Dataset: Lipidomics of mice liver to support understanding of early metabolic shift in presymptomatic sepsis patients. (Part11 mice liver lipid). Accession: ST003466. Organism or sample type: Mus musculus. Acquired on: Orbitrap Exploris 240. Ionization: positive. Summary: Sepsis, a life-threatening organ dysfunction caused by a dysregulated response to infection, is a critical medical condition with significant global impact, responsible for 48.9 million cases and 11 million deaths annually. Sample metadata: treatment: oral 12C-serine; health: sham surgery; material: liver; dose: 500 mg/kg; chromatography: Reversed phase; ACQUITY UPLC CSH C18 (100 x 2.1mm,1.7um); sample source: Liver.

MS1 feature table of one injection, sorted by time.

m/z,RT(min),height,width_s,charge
590.587,14.12,3.8e5,4,1
646.553,14.12,1.5e5,4,-
820.663,14.14,2.5e5,4,1
798.681,14.14,2.3e5,5,1
685.539,14.15,7.3e5,4,1
736.643,14.15,6.1e5,4,1
701.511,14.15,5.1e5,4,1
708.614,14.15,3.7e5,3,1
722.630,14.15,3.0e5,4,1
690.603,14.15,1.6e5,4,-
695.559,14.15,1.5e5,3,-
740.640,14.15,1.2e5,21,1
889.304,14.16,1.6e5,3,1
669.544,14.16,1.5e5,3,-
888.303,14.17,1.8e5,4,-
643.485,14.17,1.1e5,19,-
748.645,14.18,1.5e5,3,1
706.598,14.19,7.0e5,4,1
765.522,14.19,6.9e5,4,1
762.660,14.19,3.9e5,4,1
1140.733,14.19,3.8e5,5,1
711.555,14.19,3.1e5,4,1
1067.644,14.19,2.7e5,3,1
727.527,14.19,2.3e5,4,1
734.629,14.19,2.1e5,4,1
744.592,14.20,1.1e6,4,1
749.547,14.20,7.4e5,4,-
707.702,14.20,3.8e5,4,-
748.540,14.20,3.0e5,5,-
616.604,14.20,2.9e5,4,-
732.614,14.20,1.9e5,3,1
773.627,14.20,1.7e5,4,-
786.642,14.20,1.2e5,3,-
1294.364,14.21,1.7e5,5,1
899.652,14.21,1.2e5,3,-
837.682,14.22,1.0e6,5,1
905.668,14.22,1.8e5,7,1
687.514,14.25,7.7e5,4,1
670.635,14.25,7.2e5,3,1
597.545,14.25,3.8e5,3,1
313.274,14.25,3.6e5,3,-
1232.040,14.25,3.4e5,3,1
341.305,14.25,3.2e5,4,-
677.485,14.25,3.2e5,4,1
749.485,14.25,2.6e5,4,1
682.503,14.25,2.2e5,3,-
704.507,14.25,2.1e5,4,1
844.679,14.25,1.9e5,9,-
776.573,14.25,1.2e5,4,-
898.168,14.25,1.1e5,11,-
798.262,14.25,1.1e5,11,-
269.226,14.26,4.9e5,5,1
750.408,14.26,3.8e5,4,1
755.501,14.26,2.8e5,4,-
817.471,14.26,1.8e5,3,-
978.833,14.26,1.7e5,12,1
1006.864,14.26,1.5e5,11,-
719.534,14.26,1.3e5,5,-
1242.081,14.27,4.3e5,3,1
951.805,14.27,1.7e5,11,-
894.696,14.28,2.1e5,5,1
955.758,14.28,1.4e5,11,1
661.518,14.29,7.8e5,4,1
721.596,14.29,4.8e5,5,1
682.635,14.29,2.1e5,4,-
708.650,14.29,1.8e5,4,-
687.535,14.30,5.8e5,3,-
716.641,14.30,2.3e5,4,1
694.634,14.30,2.2e5,4,-
696.650,14.30,1.8e5,6,-
690.603,14.30,1.7e5,3,-
605.550,14.30,1.3e5,3,-
936.568,14.30,1.1e5,27,-
695.559,14.31,2.0e5,3,-
779.247,14.31,1.3e5,6,-
785.620,14.32,6.2e5,5,-
771.607,14.32,4.2e5,4,-
643.483,14.32,1.2e5,11,-
702.536,14.32,1.1e5,5,-
774.357,14.34,5.3e5,3,-
770.607,14.34,3.5e5,3,-
758.383,14.34,1.7e5,4,-
784.666,14.34,1.2e5,7,-
1397.169,14.35,5.3e5,3,1
344.228,14.35,1.6e5,42,-
660.490,14.35,1.4e5,13,-
700.427,14.35,1.1e5,72,-
772.275,14.36,2.8e5,5,-
639.660,14.36,2.1e5,33,-
800.571,14.36,2.1e5,4,-
778.915,14.36,1.7e5,6,-
837.292,14.36,1.1e5,11,-
693.688,14.37,1.0e6,4,1
706.682,14.37,9.7e5,3,-
735.733,14.37,5.4e5,3,1
749.750,14.37,5.1e5,4,1
738.598,14.37,5.0e5,4,1
1296.251,14.37,4.6e5,3,1
203.086,14.37,4.0e5,5,-
732.581,14.37,3.7e5,4,1
692.665,14.37,3.7e5,4,-
774.273,14.37,2.2e5,4,1
781.580,14.37,2.0e5,6,-
868.556,14.37,1.7e5,3,-
748.051,14.37,1.7e5,5,-
720.875,14.37,1.7e5,5,-
701.191,14.37,1.5e5,5,-
626.235,14.37,1.5e5,61,-
694.521,14.37,1.5e5,26,2
780.570,14.37,1.4e5,5,-
718.532,14.37,1.4e5,7,-
631.569,14.37,1.2e5,7,-
380.337,14.37,1.2e5,15,-
469.296,14.37,1.1e5,11,-
869.145,14.37,1.1e5,17,-
908.552,14.37,1.1e5,21,-
1292.218,14.38,1.0e6,3,1
870.694,14.38,3.9e5,5,1
806.586,14.38,2.1e5,6,1
774.559,14.38,1.5e5,4,-
694.597,14.38,1.3e5,4,-
595.372,14.38,1.3e5,9,-
662.495,14.38,1.2e5,7,-
636.478,14.38,1.2e5,9,-
681.689,14.39,7.0e5,4,1
692.619,14.39,5.5e5,4,1
812.696,14.39,4.1e5,4,1
834.680,14.39,4.0e5,4,1
667.669,14.39,2.2e5,3,-
829.717,14.39,2.1e5,5,-
773.275,14.39,2.0e5,5,-
772.572,14.39,1.4e5,5,-
933.699,14.39,1.4e5,7,-
609.381,14.39,1.4e5,15,-
483.408,14.39,1.3e5,6,-
629.551,14.39,1.1e5,5,-
660.569,14.40,9.7e5,5,1
697.574,14.40,4.0e5,4,1
680.667,14.40,2.7e5,3,-
245.100,14.40,1.7e5,11,-
713.547,14.40,1.5e5,3,-
776.573,14.40,1.3e5,5,-
712.580,14.43,3.5e5,5,1
1368.382,14.46,1.1e5,5,1
569.434,14.48,3.3e5,9,1
626.591,14.50,1.1e5,3,-
712.644,14.54,3.4e5,5,1
817.608,14.54,1.2e5,4,-
525.464,14.56,1.2e6,6,1
650.645,14.56,9.1e5,4,1
656.582,14.56,5.4e5,5,1
672.626,14.56,4.7e5,4,1
907.260,14.56,4.0e5,4,1
906.259,14.56,3.8e5,4,-
661.538,14.56,3.3e5,4,1
220.935,14.56,2.5e5,49,-
723.734,14.56,2.1e5,4,1
547.449,14.56,2.1e5,5,-
897.667,14.56,1.3e5,5,-
548.451,14.56,1.3e5,4,-
677.512,14.56,1.2e5,5,-
200.152,14.56,1.2e5,4,-
418.880,14.56,1.1e5,13,-
201.164,14.57,1.2e6,4,1
682.598,14.57,1.2e6,3,1
227.180,14.57,6.3e5,4,1
1071.907,14.57,4.8e5,5,1
563.422,14.57,4.1e5,5,1
681.483,14.57,3.1e5,7,-
241.195,14.57,2.1e5,3,-
703.528,14.57,2.0e5,3,1
214.172,14.57,1.9e5,4,-
356.909,14.57,1.8e5,55,-
282.905,14.57,1.5e5,68,-
475.415,14.57,1.4e5,9,-
226.891,14.57,1.3e5,15,-
753.563,14.57,1.2e5,4,-
1087.883,14.57,1.1e5,4,1
202.078,14.58,9.6e5,5,-
738.660,14.58,6.6e5,4,1
687.553,14.58,5.3e5,4,1
624.629,14.58,2.0e5,5,-
625.633,14.58,1.4e5,4,-
238.099,14.58,1.3e5,21,-
419.316,14.58,1.2e5,8,-
708.614,14.59,1.2e6,4,1
764.676,14.59,6.6e5,4,1
713.569,14.59,6.0e5,4,1
729.542,14.59,2.6e5,5,1
750.661,14.59,2.1e5,4,1
523.451,14.59,1.4e5,7,-
646.611,14.59,1.2e5,3,1
589.438,14.59,1.1e5,5,-
736.642,14.60,2.2e5,4,1
268.219,14.60,1.7e5,8,-
267.211,14.60,1.1e5,6,-
734.629,14.61,3.4e5,5,1
684.626,14.61,2.6e5,3,1
790.692,14.61,2.3e5,3,1
739.585,14.61,2.0e5,4,1
550.474,14.62,3.1e5,4,1
662.646,14.62,2.2e5,4,1
755.557,14.62,1.4e5,5,1
735.735,14.62,1.1e5,3,-
668.655,14.63,1.1e5,6,-
709.718,14.66,8.4e5,4,1
618.619,14.66,5.9e5,4,1
674.585,14.66,2.9e5,4,1
695.705,14.67,1.4e5,4,1
904.760,14.74,2.4e5,7,1
960.823,14.74,1.4e5,5,1
925.689,14.74,1.3e5,7,-
715.544,14.76,3.1e5,4,1
909.716,14.76,2.4e5,6,1
625.577,14.76,2.0e5,4,1
1272.128,14.77,1.0e6,3,1
607.566,14.77,8.1e5,4,1
684.650,14.77,6.7e5,4,1
670.634,14.77,5.5e5,4,1
698.665,14.77,3.7e5,3,1
341.305,14.77,2.7e5,4,1
705.517,14.77,1.6e5,5,1
930.774,14.77,1.5e5,7,1
846.292,14.77,1.5e5,4,1
932.789,14.77,1.3e5,5,1
935.733,14.77,1.2e5,7,1
783.534,14.77,1.1e5,3,-
694.635,14.78,2.0e5,3,-
732.544,14.78,1.3e5,7,-
668.619,14.79,1.7e5,6,1
673.575,14.80,1.7e5,5,1
798.640,14.82,2.0e5,5,1
913.746,14.83,1.6e5,16,1
802.389,14.85,3.7e5,4,1
786.415,14.85,1.1e5,3,-
269.226,14.86,4.4e5,5,-
538.475,14.86,2.0e5,5,1
738.617,14.88,3.2e5,4,1
981.278,14.88,1.8e5,3,1
980.278,14.88,1.6e5,4,-
632.634,14.89,1.2e6,4,1
688.600,14.89,5.2e5,5,1
709.721,14.89,2.7e5,4,1
689.569,14.89,1.6e5,12,-
718.530,14.91,1.2e5,8,-
876.639,14.91,1.1e5,3,-
757.648,14.92,5.1e5,9,-
753.546,14.92,3.9e5,11,1
724.536,14.92,1.3e5,9,-
761.651,14.92,1.2e5,5,-
636.478,14.92,1.2e5,11,-
732.617,14.93,8.8e5,7,1
800.716,14.93,5.5e5,6,1
788.678,14.93,5.2e5,21,1
786.700,14.93,4.1e5,5,1
1420.166,14.93,1.7e5,3,1
743.634,14.93,1.2e5,6,-
875.651,14.93,1.1e5,9,-
684.614,14.94,3.2e5,14,1
791.588,14.94,1.2e5,6,-
695.021,14.94,1.1e5,10,-
740.221,14.96,1.7e5,5,-
701.192,14.96,1.6e5,10,-
794.618,14.96,1.5e5,4,-
733.544,14.96,1.4e5,9,-
760.643,14.96,1.3e5,10,-
304.896,14.96,1.3e5,130,-
662.498,14.96,1.2e5,6,-
762.560,14.96,1.2e5,11,-
818.614,14.97,1.2e6,4,1
816.603,14.97,3.0e5,4,-
793.614,14.97,1.4e5,5,-
911.665,14.97,1.1e5,9,-
710.629,14.98,2.9e5,4,1
766.691,14.98,1.9e5,4,1
715.585,14.98,1.7e5,5,1
832.578,14.98,1.2e5,3,-
1464.989,14.99,1.1e5,3,1
736.644,15.00,4.3e5,5,1
792.707,15.00,2.6e5,8,1
757.574,15.00,1.3e5,4,-
962.838,15.00,1.1e5,5,-
778.692,15.00,1.1e5,3,-
741.600,15.01,2.9e5,4,1
620.707,15.01,2.1e5,3,1
906.775,15.02,2.5e5,9,1
911.730,15.02,2.3e5,8,-
767.615,15.02,1.6e5,3,-
927.703,15.02,1.3e5,5,-
783.586,15.02,1.2e5,3,-
762.660,15.03,2.7e5,7,-
664.660,15.04,1.7e5,7,-
288.922,15.06,7.4e5,135,-
908.790,15.06,2.5e5,8,-
224.956,15.06,1.7e5,16,-
665.498,15.06,1.6e5,3,-
535.378,15.06,1.3e5,4,-
744.453,15.06,1.2e5,4,-
882.733,15.07,3.2e5,4,1
616.462,15.07,2.4e5,5,-
614.484,15.07,2.4e5,5,-
764.571,15.07,1.9e5,13,-
426.343,15.07,1.8e5,19,-
896.749,15.07,1.7e5,3,-
533.280,15.07,1.7e5,28,-
936.567,15.07,1.5e5,19,-
492.884,15.07,1.4e5,7,-
739.886,15.07,1.4e5,13,-
786.911,15.07,1.3e5,7,-
912.735,15.07,1.2e5,11,-
203.086,15.08,4.8e5,5,-
826.670,15.08,4.1e5,4,1
810.602,15.08,2.2e5,19,-
720.536,15.08,2.2e5,7,3
760.221,15.08,2.1e5,5,-
839.622,15.08,2.0e5,4,-
790.685,15.08,1.9e5,5,-
818.563,15.08,1.8e5,3,-
740.676,15.08,1.8e5,5,-
644.495,15.08,1.8e5,5,-
1007.724,15.08,1.8e5,9,-
713.551,15.08,1.7e5,3,-
932.791,15.08,1.6e5,8,1
926.689,15.08,1.6e5,7,-
984.728,15.08,1.6e5,7,-
390.401,15.08,1.6e5,7,-
837.293,15.08,1.5e5,9,-
214.089,15.08,1.5e5,31,-
654.332,15.08,1.4e5,10,-
789.572,15.08,1.3e5,16,-
603.442,15.08,1.3e5,3,-
956.209,15.08,1.3e5,7,-
937.747,15.08,1.3e5,8,-
624.138,15.08,1.3e5,5,-
520.333,15.08,1.2e5,9,-
643.149,15.08,1.2e5,6,-
598.453,15.08,1.2e5,17,-
662.833,15.08,1.2e5,12,-
652.661,15.08,1.2e5,4,-
513.419,15.08,1.1e5,9,-
388.254,15.09,2.6e5,11,-
528.411,15.09,2.3e5,64,-
424.363,15.09,2.1e5,94,-
823.601,15.09,1.7e5,5,-
920.311,15.09,1.7e5,3,1
774.566,15.09,1.6e5,7,-
869.146,15.09,1.6e5,11,-
645.490,15.09,1.5e5,3,-
628.194,15.09,1.3e5,13,-
772.567,15.09,1.2e5,14,-
759.569,15.10,1.9e5,10,-
382.316,15.10,1.2e5,47,-
595.371,15.10,1.1e5,4,-
875.653,15.11,2.2e5,5,1
926.760,15.12,2.2e5,4,1
552.490,15.13,5.6e5,5,1
1414.974,15.13,1.7e5,5,1
686.643,15.13,1.2e5,3,-
940.738,15.14,1.1e5,4,-
1445.946,15.17,4.1e5,5,1
1468.923,15.17,1.6e5,3,-
754.549,15.17,1.5e5,9,-
1055.299,15.17,1.4e5,4,1
1423.963,15.18,1.8e5,4,1
1054.296,15.18,1.3e5,4,-
1493.939,15.20,4.1e5,5,1
936.822,15.20,2.8e5,7,1
944.827,15.20,1.4e5,7,1
760.646,15.20,1.4e5,5,-
942.781,15.20,1.2e5,7,-
1449.980,15.21,9.0e5,4,1
757.649,15.21,7.1e5,6,-
675.590,15.21,2.3e5,5,1
599.504,15.21,2.2e5,5,-
1487.931,15.21,2.1e5,4,1
670.634,15.21,2.1e5,3,-
992.884,15.21,1.8e5,6,1
964.852,15.21,1.6e5,9,1
743.633,15.21,1.4e5,5,-
992.739,15.21,1.4e5,28,-
691.563,15.22,1.2e5,3,-
941.780,15.23,1.6e5,8,-
972.800,15.23,1.4e5,3,1
916.739,15.24,3.1e5,9,-
906.849,15.24,1.7e5,10,1
908.791,15.24,1.4e5,9,-
966.755,15.26,2.8e5,4,1
971.711,15.26,2.2e5,3,1
1493.022,15.28,3.6e5,5,1
987.683,15.28,2.1e5,4,1
913.746,15.28,1.2e5,14,1
712.645,15.32,2.5e5,11,1
937.667,15.32,2.2e5,9,1
717.600,15.32,2.0e5,9,1
768.708,15.32,1.3e5,17,1
917.742,15.33,2.2e5,6,1
921.696,15.33,1.9e5,9,1
871.679,15.33,1.7e5,6,-
738.661,15.35,1.7e5,6,1
888.656,15.35,1.1e5,16,1
